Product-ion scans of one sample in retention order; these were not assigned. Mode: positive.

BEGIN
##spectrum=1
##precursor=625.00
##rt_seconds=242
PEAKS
481.2634 → 100
507.3166 → 68
482.2672 → 21
619.4164 → 19
508.3196 → 17
497.2375 → 7
620.4198 → 6
495.2432 → 6
336.2271 → 6
133.0875 → 5
END

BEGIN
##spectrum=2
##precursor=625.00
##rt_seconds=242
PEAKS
481.2628 → 100
507.3159 → 59
482.2667 → 21
619.4160 → 19
508.3194 → 16
497.2368 → 7
336.2264 → 6
620.4188 → 6
495.2429 → 6
391.1945 → 5
END

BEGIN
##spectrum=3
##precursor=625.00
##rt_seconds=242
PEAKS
481.2628 → 100
507.3162 → 48
619.4162 → 19
482.2668 → 17
508.3191 → 12
497.2372 → 11
133.0871 → 6
336.2262 → 6
620.4189 → 6
495.2425 → 6
END

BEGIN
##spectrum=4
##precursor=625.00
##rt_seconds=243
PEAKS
481.2629 → 100
507.3165 → 27
482.2669 → 19
619.4163 → 11
497.2372 → 10
508.3195 → 7
133.0869 → 6
495.2430 → 6
336.2267 → 4
459.2818 → 4
END

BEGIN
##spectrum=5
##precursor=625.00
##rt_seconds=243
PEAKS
481.2626 → 100
507.3161 → 22
482.2663 → 19
497.2371 → 7
619.4163 → 7
495.2428 → 6
508.3193 → 5
133.0867 → 4
483.2718 → 4
336.2265 → 3
END

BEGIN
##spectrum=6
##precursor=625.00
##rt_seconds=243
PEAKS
481.2629 → 100
507.3161 → 29
482.2665 → 20
508.3195 → 7
495.2425 → 6
619.4158 → 6
497.2378 → 5
336.2265 → 4
133.0870 → 3
483.2659 → 3
END

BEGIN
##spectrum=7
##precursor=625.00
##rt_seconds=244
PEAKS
507.3156 → 100
481.2624 → 92
508.3186 → 26
482.2661 → 19
619.4150 → 18
336.2258 → 13
495.2423 → 12
114.0918 → 7
497.2374 → 7
620.4182 → 6
END

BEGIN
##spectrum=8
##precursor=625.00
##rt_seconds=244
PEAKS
507.3159 → 100
481.2627 → 38
508.3193 → 25
619.4151 → 23
336.2261 → 19
114.0916 → 9
606.3844 → 9
494.2844 → 8
482.2663 → 8
620.4185 → 7
END

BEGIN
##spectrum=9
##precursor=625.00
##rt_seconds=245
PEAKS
507.3154 → 100
336.2260 → 52
619.4146 → 35
508.3179 → 25
481.2621 → 19
114.0918 → 18
494.2837 → 17
606.3844 → 14
620.4180 → 11
337.2267 → 11
END

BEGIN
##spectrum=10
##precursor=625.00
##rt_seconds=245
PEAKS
336.2264 → 100
507.3152 → 63
619.4151 → 43
114.0918 → 28
494.2840 → 22
337.2279 → 20
606.3846 → 17
248.1647 → 16
508.3191 → 16
620.4179 → 13
END

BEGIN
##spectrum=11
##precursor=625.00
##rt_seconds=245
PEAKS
336.2263 → 100
619.4142 → 36
507.3136 → 26
114.0917 → 25
248.1654 → 21
337.2289 → 18
494.2840 → 18
606.3836 → 16
620.4172 → 12
534.3632 → 9
END

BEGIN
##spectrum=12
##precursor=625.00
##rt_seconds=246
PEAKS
336.2266 → 100
619.4150 → 40
248.1655 → 32
114.0918 → 27
606.3840 → 24
494.2841 → 21
337.2287 → 18
507.3123 → 16
620.4181 → 14
506.2849 → 14
END

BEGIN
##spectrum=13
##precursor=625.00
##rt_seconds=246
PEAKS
336.2263 → 100
619.4149 → 83
606.3848 → 68
248.1650 → 51
114.0918 → 39
494.2843 → 38
287.0559 → 34
620.4156 → 30
506.2842 → 27
91.0544 → 27
END

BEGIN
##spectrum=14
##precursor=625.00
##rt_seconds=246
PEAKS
619.4148 → 100
606.3847 → 69
494.2842 → 40
620.4156 → 39
336.2266 → 34
287.0556 → 33
506.2842 → 31
248.1651 → 27
114.0916 → 25
535.1083 → 25
END

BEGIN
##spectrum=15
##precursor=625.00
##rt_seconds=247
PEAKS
619.4153 → 100
606.3837 → 42
494.2837 → 36
620.4168 → 35
506.2843 → 26
287.0555 → 17
391.1958 → 14
114.0918 → 14
91.0546 → 12
535.1090 → 12
END

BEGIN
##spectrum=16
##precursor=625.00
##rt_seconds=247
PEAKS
619.4158 → 100
494.2837 → 41
606.3844 → 39
620.4167 → 37
506.2845 → 29
391.1944 → 16
422.2641 → 14
114.0918 → 13
607.3870 → 13
120.0810 → 13
END

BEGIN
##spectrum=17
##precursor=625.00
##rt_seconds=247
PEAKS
619.4147 → 100
606.3840 → 51
494.2841 → 50
506.2841 → 40
620.4161 → 38
391.1936 → 21
565.2866 → 19
422.2625 → 18
114.0918 → 18
120.0804 → 17
END

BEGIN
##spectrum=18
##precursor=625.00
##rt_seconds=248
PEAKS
619.4136 → 100
606.3843 → 98
506.2843 → 73
494.2840 → 62
565.2850 → 42
620.4135 → 40
461.2734 → 35
607.3872 → 32
120.0810 → 31
480.3048 → 30
END

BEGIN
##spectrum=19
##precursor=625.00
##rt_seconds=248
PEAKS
606.3843 → 100
506.2845 → 51
461.2735 → 45
494.2846 → 43
619.4122 → 42
565.2853 → 39
607.3876 → 32
100.1127 → 31
120.0807 → 28
114.0921 → 28
END

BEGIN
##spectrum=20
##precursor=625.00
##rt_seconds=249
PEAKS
606.3845 → 100
461.2744 → 48
506.2846 → 31
607.3884 → 30
100.1124 → 24
494.2845 → 24
618.3846 → 24
120.0811 → 22
114.0924 → 22
619.4022 → 21
END

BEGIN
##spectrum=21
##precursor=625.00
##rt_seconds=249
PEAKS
606.3840 → 100
461.2737 → 48
618.3838 → 34
607.3861 → 31
506.2853 → 27
120.0816 → 24
114.0917 → 23
494.2842 → 22
91.0547 → 19
592.4013 → 19
END

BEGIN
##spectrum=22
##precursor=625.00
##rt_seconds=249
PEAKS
606.3839 → 100
618.3845 → 46
461.2732 → 42
607.3863 → 33
525.2870 → 33
506.2842 → 29
494.2837 → 29
120.0808 → 27
114.0919 → 26
539.2678 → 26
END

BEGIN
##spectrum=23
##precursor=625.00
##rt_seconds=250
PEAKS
525.2882 → 100
606.3839 → 88
618.3838 → 46
494.2835 → 42
506.2838 → 38
539.2677 → 36
620.3982 → 31
607.3880 → 30
120.0809 → 26
114.0914 → 26
END

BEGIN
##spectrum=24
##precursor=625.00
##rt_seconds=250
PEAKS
525.2888 → 100
606.3842 → 28
526.2921 → 24
506.2842 → 22
539.2683 → 21
494.2838 → 21
618.3845 → 18
620.3987 → 17
120.0813 → 11
114.0921 → 11
END

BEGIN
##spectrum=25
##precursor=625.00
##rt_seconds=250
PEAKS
525.2889 → 100
526.2927 → 22
539.2690 → 15
606.3840 → 13
506.2846 → 12
620.3997 → 11
494.2850 → 11
541.2642 → 9
618.3844 → 8
114.0918 → 6
END

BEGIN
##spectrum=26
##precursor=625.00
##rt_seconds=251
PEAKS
525.2889 → 100
526.2925 → 22
539.2682 → 11
541.2633 → 8
620.3993 → 8
606.3834 → 8
506.2845 → 6
494.2847 → 6
133.0869 → 5
527.2941 → 5
END

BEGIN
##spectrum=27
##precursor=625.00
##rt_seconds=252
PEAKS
525.2888 → 100
526.2924 → 23
620.3996 → 11
541.2632 → 9
391.1942 → 7
539.2671 → 6
377.2145 → 6
133.0873 → 5
527.2946 → 5
435.2201 → 5
END

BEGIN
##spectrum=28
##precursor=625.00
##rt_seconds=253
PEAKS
525.2888 → 100
526.2936 → 20
620.4004 → 12
541.2633 → 11
377.2157 → 7
391.1952 → 7
133.0872 → 7
539.2682 → 6
503.3069 → 5
527.2957 → 4
END

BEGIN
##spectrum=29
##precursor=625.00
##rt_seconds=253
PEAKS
525.2886 → 100
526.2918 → 19
541.2628 → 12
620.4005 → 10
133.0868 → 7
377.2153 → 7
391.1944 → 6
503.3072 → 5
539.2682 → 5
527.2930 → 4
END

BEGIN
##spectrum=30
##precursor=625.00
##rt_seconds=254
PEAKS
525.2886 → 100
526.2932 → 21
620.4002 → 11
541.2634 → 6
539.2685 → 6
377.2153 → 5
391.1953 → 5
527.2937 → 4
621.4039 → 4
133.0871 → 3
END

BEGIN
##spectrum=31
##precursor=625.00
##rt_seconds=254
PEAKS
525.2889 → 100
620.4004 → 34
526.2922 → 22
539.2684 → 13
377.2149 → 12
391.1947 → 12
621.4033 → 11
541.2642 → 9
435.2206 → 6
133.0873 → 5
END

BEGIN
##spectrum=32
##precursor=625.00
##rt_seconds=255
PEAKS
525.2890 → 100
620.4001 → 95
391.1949 → 35
621.4032 → 31
377.2151 → 29
526.2927 → 22
539.2684 → 19
435.2210 → 15
421.2400 → 14
506.2838 → 12
END

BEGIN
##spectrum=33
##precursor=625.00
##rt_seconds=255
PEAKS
620.4004 → 100
377.2151 → 35
391.1946 → 34
525.2889 → 33
621.4036 → 33
421.2407 → 21
508.2996 → 18
506.2847 → 16
435.2206 → 14
618.3848 → 13
END

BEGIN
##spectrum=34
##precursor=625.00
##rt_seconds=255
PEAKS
620.4003 → 100
377.2150 → 42
621.4037 → 33
391.1945 → 27
508.3000 → 22
421.2415 → 21
506.2843 → 17
149.0240 → 13
435.2210 → 12
593.3516 → 11
END

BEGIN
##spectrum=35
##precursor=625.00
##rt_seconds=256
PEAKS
620.4003 → 100
377.2151 → 36
621.4033 → 32
508.2995 → 21
391.1945 → 17
365.1221 → 16
506.2841 → 14
149.0238 → 13
421.2414 → 12
618.3835 → 9
END

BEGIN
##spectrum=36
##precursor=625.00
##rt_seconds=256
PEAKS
620.4000 → 100
621.4033 → 32
365.1213 → 24
377.2146 → 22
508.2992 → 19
149.0237 → 13
391.1943 → 11
506.2845 → 10
598.4185 → 7
618.3852 → 7
END

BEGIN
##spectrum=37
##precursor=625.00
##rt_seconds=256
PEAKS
620.4005 → 100
365.1217 → 33
621.4031 → 32
508.3003 → 18
377.2153 → 14
149.0243 → 13
506.2849 → 9
391.1945 → 9
598.4181 → 7
120.0809 → 7
END

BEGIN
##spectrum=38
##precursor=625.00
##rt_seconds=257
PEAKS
620.3999 → 100
365.1213 → 41
621.4033 → 33
508.2993 → 18
149.0238 → 12
377.2147 → 11
391.1944 → 9
506.2845 → 8
598.4177 → 7
622.4051 → 7
END

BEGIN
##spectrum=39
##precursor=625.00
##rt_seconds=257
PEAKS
620.4001 → 100
365.1214 → 48
621.4037 → 33
508.3001 → 20
149.0240 → 12
377.2146 → 11
391.1945 → 10
506.2842 → 9
366.1258 → 8
598.4183 → 7
END

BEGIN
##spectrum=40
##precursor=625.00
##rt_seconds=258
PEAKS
620.4002 → 100
365.1216 → 53
621.4034 → 33
508.2999 → 27
377.2154 → 15
149.0240 → 14
366.1256 → 9
506.2841 → 9
391.1955 → 8
509.3026 → 7
END

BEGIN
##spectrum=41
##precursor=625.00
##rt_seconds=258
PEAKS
620.4000 → 100
365.1212 → 58
508.2997 → 46
621.4031 → 33
149.0239 → 16
509.3026 → 12
377.2143 → 12
366.1254 → 10
475.3257 → 9
622.4058 → 7
END

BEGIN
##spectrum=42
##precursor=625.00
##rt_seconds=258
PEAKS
620.3995 → 100
508.2992 → 52
365.1209 → 50
621.4027 → 32
149.0238 → 15
509.3022 → 14
475.3251 → 9
366.1245 → 8
622.4045 → 7
377.2141 → 7
END

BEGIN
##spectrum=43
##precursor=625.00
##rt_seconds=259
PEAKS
620.4004 → 100
508.3004 → 44
365.1213 → 40
621.4037 → 33
509.3029 → 11
149.0236 → 10
475.3260 → 9
598.4187 → 7
366.1254 → 7
622.4053 → 7
END

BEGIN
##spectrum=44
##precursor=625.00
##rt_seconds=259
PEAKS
620.4000 → 100
365.1212 → 41
508.3000 → 35
621.4032 → 33
475.3257 → 11
509.3028 → 9
598.4183 → 8
622.4059 → 7
149.0239 → 7
366.1246 → 7
END

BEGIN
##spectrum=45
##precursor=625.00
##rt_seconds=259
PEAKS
620.3998 → 100
365.1211 → 55
621.4034 → 32
508.2998 → 31
475.3260 → 17
366.1250 → 9
598.4174 → 9
509.3029 → 8
622.4052 → 7
114.0917 → 6
END

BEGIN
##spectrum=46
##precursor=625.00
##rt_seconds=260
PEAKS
620.4001 → 100
365.1213 → 88
621.4036 → 33
508.3003 → 29
475.3262 → 21
366.1253 → 16
569.3146 → 15
598.4182 → 9
509.3032 → 8
622.4049 → 6
END

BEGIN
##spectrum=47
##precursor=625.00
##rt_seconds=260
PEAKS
365.1214 → 100
620.3998 → 93
569.3150 → 35
621.4034 → 31
508.2996 → 28
366.1249 → 19
475.3260 → 15
598.4185 → 9
570.3179 → 9
509.3028 → 7
END

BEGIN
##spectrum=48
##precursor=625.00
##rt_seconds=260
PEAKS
365.1217 → 100
620.3997 → 100
569.3150 → 65
508.3000 → 38
621.4037 → 33
366.1254 → 18
570.3179 → 16
509.3029 → 10
598.4183 → 10
475.3258 → 9
END

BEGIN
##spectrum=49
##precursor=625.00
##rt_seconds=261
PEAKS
620.4000 → 100
569.3149 → 90
365.1212 → 70
508.2999 → 59
621.4034 → 33
570.3182 → 22
509.3028 → 15
366.1249 → 12
585.2891 → 9
598.4180 → 9
END

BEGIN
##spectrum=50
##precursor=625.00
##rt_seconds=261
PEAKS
569.3152 → 100
620.4001 → 91
508.3001 → 68
365.1214 → 32
621.4034 → 30
570.3183 → 25
509.3031 → 17
585.2892 → 11
583.2947 → 8
598.4182 → 7
END

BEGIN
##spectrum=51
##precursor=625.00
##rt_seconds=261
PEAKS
569.3147 → 100
620.3997 → 81
508.2998 → 58
621.4026 → 26
570.3182 → 25
509.3026 → 15
585.2894 → 10
365.1214 → 10
583.2947 → 7
598.4183 → 6
END

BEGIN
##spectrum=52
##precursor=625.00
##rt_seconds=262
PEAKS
569.3151 → 100
620.4001 → 84
508.3000 → 45
621.4032 → 28
570.3183 → 25
509.3031 → 11
585.2897 → 11
583.2940 → 7
571.3204 → 6
598.4182 → 6
END

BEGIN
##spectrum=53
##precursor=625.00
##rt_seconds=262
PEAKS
569.3154 → 100
620.4003 → 84
508.3000 → 33
621.4036 → 26
570.3185 → 25
585.2900 → 11
509.3028 → 8
583.2943 → 6
311.1840 → 6
598.4196 → 6
END

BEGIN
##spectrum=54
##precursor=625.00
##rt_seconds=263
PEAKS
569.3157 → 100
620.4005 → 55
508.3005 → 28
570.3189 → 26
621.4039 → 18
585.2899 → 12
509.3038 → 7
571.3210 → 6
311.1841 → 5
133.0873 → 4
END

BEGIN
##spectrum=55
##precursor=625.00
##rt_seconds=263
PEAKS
569.3152 → 100
620.3999 → 37
508.2997 → 29
570.3184 → 23
585.2891 → 15
621.4030 → 12
509.3025 → 7
133.0868 → 6
547.3324 → 5
449.3104 → 4
END

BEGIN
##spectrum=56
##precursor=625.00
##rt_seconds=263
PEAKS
569.3157 → 100
570.3189 → 22
620.3998 → 20
508.2998 → 15
585.2890 → 10
621.4038 → 7
133.0867 → 4
571.3221 → 4
509.3026 → 4
583.2944 → 4
END

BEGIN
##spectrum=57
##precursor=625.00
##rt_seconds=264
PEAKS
569.3153 → 100
570.3194 → 26
620.4000 → 22
508.3002 → 9
621.4037 → 7
585.2895 → 7
583.2947 → 5
571.3219 → 4
449.3102 → 4
133.0870 → 3
END

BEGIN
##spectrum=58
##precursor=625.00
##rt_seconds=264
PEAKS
569.3150 → 100
620.3998 → 66
570.3184 → 25
621.4030 → 21
449.3099 → 14
583.2941 → 13
508.2997 → 13
585.2898 → 11
184.1338 → 10
311.1840 → 8
END

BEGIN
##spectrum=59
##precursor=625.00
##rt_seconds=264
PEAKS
620.3993 → 100
569.3148 → 78
621.4025 → 33
449.3098 → 32
184.1337 → 27
570.3171 → 19
435.2204 → 16
311.1837 → 16
583.2942 → 16
166.1227 → 14
END

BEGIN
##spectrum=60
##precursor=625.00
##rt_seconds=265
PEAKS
620.4014 → 100
184.1340 → 76
449.3112 → 61
569.3171 → 39
284.2228 → 38
166.1233 → 35
311.1844 → 33
435.2224 → 30
621.4042 → 29
421.2430 → 27
END

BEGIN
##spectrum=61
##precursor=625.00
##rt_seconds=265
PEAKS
449.3096 → 100
184.1336 → 99
620.3983 → 75
311.1836 → 51
421.2410 → 49
166.1232 → 48
435.2211 → 47
284.2229 → 46
607.3679 → 41
114.0916 → 31
END

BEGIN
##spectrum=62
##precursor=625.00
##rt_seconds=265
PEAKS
449.3098 → 100
421.2415 → 49
311.1837 → 46
184.1337 → 44
435.2206 → 37
607.3679 → 33
450.3126 → 23
114.0918 → 23
620.3960 → 22
284.2225 → 22
END

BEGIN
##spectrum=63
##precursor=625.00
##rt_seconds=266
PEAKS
449.3098 → 100
421.2415 → 44
311.1832 → 35
435.2209 → 31
450.3123 → 23
607.3679 → 20
114.0917 → 15
184.1337 → 15
465.2686 → 14
479.2462 → 10
END

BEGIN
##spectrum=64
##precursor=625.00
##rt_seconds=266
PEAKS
449.3099 → 100
421.2413 → 36
435.2207 → 32
311.1833 → 28
450.3130 → 24
607.3687 → 16
465.2690 → 15
114.0919 → 13
619.3683 → 9
451.2507 → 9
END

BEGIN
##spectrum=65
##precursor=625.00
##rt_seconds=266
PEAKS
449.3100 → 100
435.2209 → 38
421.2412 → 32
311.1836 → 24
450.3128 → 23
465.2684 → 18
607.3678 → 17
114.0918 → 13
619.3686 → 12
451.2517 → 10
END

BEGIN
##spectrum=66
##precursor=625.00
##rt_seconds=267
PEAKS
449.3101 → 100
435.2206 → 45
421.2414 → 37
311.1836 → 29
607.3678 → 25
450.3135 → 23
301.0718 → 20
198.0670 → 19
465.2688 → 18
619.3688 → 17
END

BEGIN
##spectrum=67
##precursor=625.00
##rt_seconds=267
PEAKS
449.3099 → 100
421.2419 → 70
435.2213 → 58
311.1835 → 44
198.0671 → 37
172.0879 → 34
607.3683 → 33
301.0721 → 32
243.0884 → 28
450.3129 → 24
END

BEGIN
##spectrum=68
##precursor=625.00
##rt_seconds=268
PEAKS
421.2413 → 100
449.3092 → 81
435.2216 → 60
311.1834 → 50
198.0671 → 47
172.0877 → 43
243.0889 → 36
607.3682 → 34
301.0711 → 30
448.2782 → 29
END

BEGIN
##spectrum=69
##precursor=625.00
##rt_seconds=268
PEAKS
421.2416 → 100
449.3088 → 88
435.2215 → 64
311.1834 → 47
607.3680 → 40
198.0668 → 39
414.3331 → 38
172.0874 → 35
114.0920 → 32
448.2784 → 31
END

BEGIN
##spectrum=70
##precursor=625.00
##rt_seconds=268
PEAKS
449.3095 → 100
421.2413 → 63
435.2213 → 44
311.1844 → 30
607.3683 → 30
114.0918 → 26
619.3687 → 25
273.1681 → 25
448.2783 → 24
450.3131 → 24
END

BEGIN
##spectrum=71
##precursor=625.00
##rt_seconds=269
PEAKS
449.3098 → 100
421.2411 → 47
435.2205 → 35
273.1681 → 31
114.0917 → 23
450.3130 → 23
619.3683 → 23
613.3400 → 22
311.1837 → 21
607.3687 → 21
END

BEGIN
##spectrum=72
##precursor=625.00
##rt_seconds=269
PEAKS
449.3112 → 100
613.3427 → 74
421.2428 → 63
273.1686 → 56
435.2220 → 43
114.0917 → 35
112.1126 → 32
311.1849 → 28
157.0765 → 27
118.0654 → 26
END

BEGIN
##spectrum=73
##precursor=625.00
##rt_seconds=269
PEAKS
613.3411 → 100
421.2413 → 50
449.3097 → 38
273.1682 → 34
435.2208 → 32
614.3448 → 27
157.0764 → 19
118.0656 → 17
311.1837 → 16
130.0653 → 15
END

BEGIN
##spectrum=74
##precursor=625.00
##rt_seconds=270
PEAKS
613.3414 → 100
421.2411 → 39
614.3447 → 26
435.2207 → 23
273.1683 → 21
449.3092 → 11
607.3680 → 10
157.0762 → 10
118.0661 → 10
311.1839 → 9
END

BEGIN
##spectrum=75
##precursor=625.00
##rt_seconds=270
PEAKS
613.3410 → 100
421.2413 → 31
614.3445 → 27
435.2204 → 19
273.1680 → 19
607.3680 → 7
619.3672 → 7
615.3467 → 6
311.1834 → 6
114.0918 → 6
END

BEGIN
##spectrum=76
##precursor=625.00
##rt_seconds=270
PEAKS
613.3414 → 100
614.3453 → 27
421.2416 → 22
273.1685 → 17
435.2209 → 14
615.3461 → 7
619.3690 → 6
114.0918 → 5
591.3597 → 5
607.3688 → 5
END

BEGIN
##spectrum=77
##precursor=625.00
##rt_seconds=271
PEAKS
613.3411 → 100
614.3450 → 27
421.2413 → 20
273.1680 → 16
435.2210 → 10
615.3461 → 6
114.0920 → 6
591.3604 → 6
133.0875 → 6
311.1837 → 5
END

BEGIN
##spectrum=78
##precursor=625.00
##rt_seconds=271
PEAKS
613.3410 → 100
614.3447 → 27
421.2416 → 17
273.1680 → 15
435.2208 → 6
615.3466 → 6
114.0917 → 6
133.0875 → 5
591.3605 → 5
311.1840 → 5
END

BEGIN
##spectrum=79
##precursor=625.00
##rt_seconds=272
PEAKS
613.3415 → 100
614.3453 → 28
273.1686 → 12
421.2413 → 8
615.3471 → 7
449.3098 → 6
114.0921 → 6
591.3605 → 5
133.0870 → 5
337.2107 → 4
END

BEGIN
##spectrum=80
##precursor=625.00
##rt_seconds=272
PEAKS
613.3417 → 100
614.3454 → 25
273.1683 → 11
449.3106 → 8
591.3605 → 7
133.0869 → 7
615.3473 → 6
114.0916 → 5
608.3846 → 5
337.2100 → 4
END

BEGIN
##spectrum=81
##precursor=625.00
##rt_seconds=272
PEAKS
613.3414 → 100
614.3451 → 25
449.3106 → 6
273.1683 → 6
591.3603 → 5
615.3481 → 5
133.0870 → 5
114.0917 → 4
608.3858 → 3
337.2099 → 3
END

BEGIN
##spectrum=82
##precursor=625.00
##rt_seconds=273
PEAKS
613.3414 → 100
614.3452 → 27
449.3109 → 11
615.3473 → 7
273.1685 → 6
114.0918 → 6
591.3602 → 5
133.0873 → 5
337.2103 → 5
613.5917 → 4
END

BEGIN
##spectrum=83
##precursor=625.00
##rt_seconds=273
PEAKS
613.3411 → 100
614.3445 → 27
449.3102 → 24
114.0917 → 13
337.2100 → 11
273.1680 → 9
615.3466 → 7
621.3828 → 7
591.3615 → 6
133.0876 → 6
END

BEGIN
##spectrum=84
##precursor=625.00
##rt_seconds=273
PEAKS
613.3411 → 100
449.3105 → 70
114.0917 → 41
337.2105 → 40
614.3444 → 27
621.3835 → 20
273.1681 → 18
450.3122 → 16
120.0816 → 15
436.2786 → 15
END

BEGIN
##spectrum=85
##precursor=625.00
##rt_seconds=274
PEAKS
449.3105 → 100
337.2107 → 72
114.0920 → 61
613.3409 → 40
621.3834 → 32
436.2793 → 27
450.3127 → 25
338.2239 → 23
273.1684 → 22
220.1709 → 20
END

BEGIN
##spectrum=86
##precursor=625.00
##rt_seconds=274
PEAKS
449.3107 → 100
337.2105 → 50
114.0919 → 44
621.3836 → 31
450.3135 → 24
436.2787 → 20
220.1707 → 17
273.1686 → 17
619.3683 → 15
338.2221 → 14
END

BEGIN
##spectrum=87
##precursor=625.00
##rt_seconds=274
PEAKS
449.3106 → 100
621.3836 → 30
114.0918 → 25
337.2103 → 25
450.3127 → 24
146.0609 → 13
620.3103 → 13
273.1689 → 13
120.0813 → 12
436.2787 → 12
END

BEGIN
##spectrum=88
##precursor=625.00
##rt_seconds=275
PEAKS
449.3107 → 100
621.3840 → 44
450.3134 → 24
114.0918 → 19
620.3084 → 17
221.0928 → 16
622.3881 → 14
146.0607 → 14
120.0813 → 13
337.2106 → 12
END

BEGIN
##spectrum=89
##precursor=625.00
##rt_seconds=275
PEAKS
449.3102 → 100
621.3838 → 68
221.0928 → 28
620.3085 → 25
450.3131 → 24
120.0815 → 21
622.3866 → 21
114.0917 → 21
446.2292 → 20
146.0609 → 19
END

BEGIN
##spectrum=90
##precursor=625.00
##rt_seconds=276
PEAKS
621.3842 → 100
449.3099 → 82
221.0928 → 35
622.3871 → 32
620.3087 → 28
114.0918 → 26
120.0813 → 24
446.2299 → 24
465.2686 → 23
619.3688 → 23
END

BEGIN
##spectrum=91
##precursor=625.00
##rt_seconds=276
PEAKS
621.3837 → 100
449.3088 → 40
622.3867 → 33
479.2468 → 28
619.3678 → 27
465.2679 → 26
114.0917 → 24
121.0289 → 24
221.0923 → 23
620.3092 → 20
END

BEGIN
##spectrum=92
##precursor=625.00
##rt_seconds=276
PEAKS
621.3837 → 100
465.2678 → 34
622.3865 → 33
479.2465 → 32
121.0289 → 25
114.0916 → 23
619.3677 → 21
449.3089 → 15
509.2946 → 13
620.3083 → 13
END

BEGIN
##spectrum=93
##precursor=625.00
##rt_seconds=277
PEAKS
621.3832 → 100
465.2673 → 40
622.3870 → 32
479.2466 → 28
121.0289 → 21
114.0919 → 21
619.3680 → 14
414.3325 → 14
509.2931 → 14
350.2424 → 13
END

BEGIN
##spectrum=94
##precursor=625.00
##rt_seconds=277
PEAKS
621.3859 → 100
465.2689 → 37
622.3885 → 33
479.2479 → 26
121.0291 → 23
114.0918 → 22
436.2803 → 14
414.3333 → 13
448.2786 → 12
599.4038 → 11
END

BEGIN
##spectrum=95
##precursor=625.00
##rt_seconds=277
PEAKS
621.3839 → 100
622.3878 → 33
479.2473 → 26
465.2677 → 24
448.2787 → 14
121.0290 → 13
114.0917 → 12
599.4025 → 10
619.3692 → 9
436.2783 → 9
END

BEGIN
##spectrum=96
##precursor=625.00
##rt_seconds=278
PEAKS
621.3829 → 100
622.3867 → 31
479.2460 → 29
465.2674 → 18
448.2779 → 15
121.0285 → 12
599.4015 → 10
114.0917 → 10
619.3675 → 8
623.3889 → 7
END

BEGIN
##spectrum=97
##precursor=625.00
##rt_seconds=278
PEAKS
621.3839 → 100
622.3870 → 31
479.2470 → 30
465.2672 → 20
121.0286 → 15
448.2785 → 15
599.4021 → 9
114.0919 → 9
623.3885 → 7
331.0814 → 7
END

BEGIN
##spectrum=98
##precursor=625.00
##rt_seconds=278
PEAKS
621.3840 → 100
622.3873 → 33
465.2679 → 31
479.2472 → 26
121.0289 → 26
448.2798 → 12
331.0825 → 11
114.0921 → 10
599.4016 → 9
189.0919 → 9
END

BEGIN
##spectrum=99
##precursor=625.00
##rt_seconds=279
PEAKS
621.3840 → 100
465.2676 → 33
622.3872 → 32
121.0288 → 30
479.2468 → 18
331.0820 → 12
189.0915 → 10
114.0916 → 9
599.4030 → 9
466.2740 → 8
END

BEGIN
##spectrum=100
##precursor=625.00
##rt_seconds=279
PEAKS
621.3837 → 100
622.3872 → 33
465.2672 → 27
121.0286 → 24
479.2466 → 13
331.0819 → 12
599.4014 → 8
114.0920 → 8
189.0914 → 8
466.2755 → 8
END

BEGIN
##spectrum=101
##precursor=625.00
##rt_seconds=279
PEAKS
621.3841 → 100
622.3873 → 32
465.2671 → 23
121.0291 → 16
479.2473 → 12
331.0821 → 10
599.4014 → 9
149.0240 → 8
114.0921 → 8
623.3895 → 7
END

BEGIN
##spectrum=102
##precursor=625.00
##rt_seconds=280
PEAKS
621.3839 → 100
622.3874 → 31
465.2674 → 28
479.2470 → 14
121.0290 → 10
149.0240 → 10
599.4022 → 9
114.0919 → 9
133.0870 → 9
200.0715 → 9
END

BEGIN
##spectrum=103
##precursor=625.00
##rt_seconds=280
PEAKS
621.3843 → 100
465.2680 → 45
622.3883 → 32
479.2470 → 19
133.0875 → 16
149.0240 → 11
562.3947 → 11
114.0917 → 10
599.4022 → 10
466.2730 → 10
END

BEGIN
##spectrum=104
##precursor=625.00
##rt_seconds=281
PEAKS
621.3843 → 100
465.2678 → 64
622.3873 → 33
479.2476 → 29
133.0873 → 21
562.3946 → 16
466.2725 → 15
114.0917 → 13
146.0610 → 12
177.1113 → 11
END

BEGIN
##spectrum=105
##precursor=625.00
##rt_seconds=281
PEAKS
621.3836 → 100
465.2674 → 68
479.2469 → 42
562.3934 → 35
622.3867 → 33
146.0607 → 19
114.0918 → 16
466.2715 → 15
133.0872 → 14
537.2678 → 14
END

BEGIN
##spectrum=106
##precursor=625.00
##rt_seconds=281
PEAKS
621.3842 → 100
465.2676 → 81
562.3944 → 77
479.2470 → 55
622.3869 → 34
146.0606 → 34
563.3975 → 25
114.0917 → 23
537.2680 → 20
466.2711 → 18
END

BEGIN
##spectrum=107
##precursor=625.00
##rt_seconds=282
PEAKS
562.3943 → 100
465.2676 → 99
621.3843 → 62
479.2472 → 56
146.0606 → 55
114.0918 → 32
563.3967 → 30
120.0812 → 21
466.2713 → 20
622.3861 → 20
END

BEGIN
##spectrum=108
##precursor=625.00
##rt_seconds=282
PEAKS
465.2674 → 100
562.3938 → 82
146.0606 → 65
479.2466 → 45
114.0915 → 30
621.3842 → 28
563.3967 → 26
120.0811 → 25
337.2094 → 24
559.3486 → 22
END

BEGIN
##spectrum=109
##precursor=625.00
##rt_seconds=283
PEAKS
465.2672 → 100
562.3936 → 71
146.0605 → 69
479.2469 → 41
114.0919 → 36
120.0811 → 34
337.2103 → 32
265.1187 → 28
484.2456 → 28
149.0237 → 24
END

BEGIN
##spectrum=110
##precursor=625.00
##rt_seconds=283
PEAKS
465.2670 → 100
562.3931 → 72
146.0605 → 69
337.2104 → 56
114.0917 → 54
120.0811 → 47
479.2463 → 44
265.1182 → 39
149.0237 → 39
484.2444 → 38
END

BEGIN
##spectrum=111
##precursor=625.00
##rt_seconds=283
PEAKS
337.2106 → 100
114.0918 → 83
562.3926 → 77
465.2673 → 76
146.0607 → 55
200.0710 → 53
120.0814 → 52
149.0238 → 47
479.2477 → 44
265.1188 → 39
END

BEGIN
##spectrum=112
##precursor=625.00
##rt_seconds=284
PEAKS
337.2101 → 100
562.3929 → 77
114.0917 → 73
200.0710 → 47
149.0239 → 34
436.2778 → 32
465.2669 → 29
120.0806 → 28
146.0609 → 27
305.1007 → 27
END

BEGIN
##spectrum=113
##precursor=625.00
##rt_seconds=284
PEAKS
562.3931 → 100
337.2102 → 81
114.0918 → 66
200.0712 → 47
563.3966 → 31
149.0240 → 29
184.1130 → 25
436.2789 → 23
365.1941 → 21
200.1433 → 21
END

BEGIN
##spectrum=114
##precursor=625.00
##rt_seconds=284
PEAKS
562.3942 → 100
200.0714 → 58
337.2102 → 49
114.0917 → 48
563.3969 → 29
184.1125 → 27
200.1442 → 23
365.1940 → 22
149.0239 → 19
185.1208 → 17
END

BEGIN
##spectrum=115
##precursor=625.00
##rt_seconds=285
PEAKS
562.3931 → 100
200.0711 → 84
114.0917 → 44
365.1940 → 31
563.3958 → 31
184.0738 → 29
337.2099 → 28
184.1128 → 26
200.1433 → 23
527.4164 → 18
END

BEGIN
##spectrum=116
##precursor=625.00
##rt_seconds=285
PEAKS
200.0710 → 100
562.3931 → 87
114.0916 → 41
184.0740 → 36
365.1932 → 34
563.3967 → 26
620.3081 → 26
527.4169 → 22
509.2926 → 21
184.1126 → 19
END

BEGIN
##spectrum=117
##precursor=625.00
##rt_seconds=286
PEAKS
200.0715 → 100
562.3939 → 86
620.3093 → 44
114.0917 → 39
365.1947 → 39
184.0741 → 38
509.2941 → 29
523.2740 → 26
563.3967 → 26
527.4182 → 21
END

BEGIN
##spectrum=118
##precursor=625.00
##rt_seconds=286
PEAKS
562.3936 → 100
200.0712 → 79
620.3087 → 77
114.0919 → 45
509.2942 → 41
523.2733 → 38
365.1940 → 36
563.3969 → 30
621.3118 → 29
184.0741 → 27
END

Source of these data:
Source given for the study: cover crops
Material: root exudate
Setting: hydroponic
Method: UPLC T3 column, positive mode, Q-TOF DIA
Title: CoverCrop RootExudates LCMS/MS DIA
Repository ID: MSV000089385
